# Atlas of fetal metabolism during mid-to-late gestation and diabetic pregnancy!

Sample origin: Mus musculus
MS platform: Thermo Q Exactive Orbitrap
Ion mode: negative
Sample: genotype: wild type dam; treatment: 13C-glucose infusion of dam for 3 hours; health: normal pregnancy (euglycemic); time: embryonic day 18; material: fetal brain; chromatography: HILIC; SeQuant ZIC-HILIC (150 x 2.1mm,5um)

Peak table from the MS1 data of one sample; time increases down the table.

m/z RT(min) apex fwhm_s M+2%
188.0014 2.91 1.9e4 20 -
208.9338 2.91 1.8e4 75 -
204.0325 2.91 1.4e4 66 -
364.2697 2.91 1.1e4 30 -
164.9827 2.91 1.1e4 85 -
182.9930 2.96 5.8e4 17 -
187.1076 2.96 5.4e4 65 -
184.9317 2.96 3.6e4 69 -
173.9564 2.96 3.3e4 75 -
166.0292 2.96 3.2e4 75 -
167.0526 2.96 2.2e4 240 -
119.0700 2.96 2.2e4 27 -
94.9689 2.96 1.9e4 65 -
151.0058 2.96 1.8e4 43 -
134.9717 2.96 1.8e4 171 -
111.0071 2.96 1.7e4 53 -
297.9166 2.96 1.6e4 94 -
138.0546 2.96 1.6e4 46 -
199.0600 2.96 1.5e4 43 -
392.0309 2.96 1.5e4 91 -
168.9983 2.96 1.2e4 33 -
290.0625 3.02 9.6e4 23 -
276.9310 3.02 6.2e4 180 -
263.0435 3.02 3.6e4 23 -
184.9516 3.02 2.5e4 56 -
397.1719 3.02 2.4e4 20 -
422.0866 3.02 1.9e4 17 -
284.0883 3.02 1.8e4 49 -
222.0432 3.02 1.6e4 37 -
275.9346 3.02 1.6e4 171 -
182.9259 3.02 1.6e4 46 -
465.1978 3.02 1.6e4 30 -
145.0242 3.02 1.4e4 27 -
280.9024 3.02 1.3e4 88 -
292.1396 3.02 1.3e4 36 -
311.0492 3.02 1.2e4 23 -
161.0078 3.02 1.2e4 23 -
210.0434 3.02 1.1e4 33 -
227.0664 3.08 1.9e5 30 6
217.1184 3.08 1.2e5 46 -
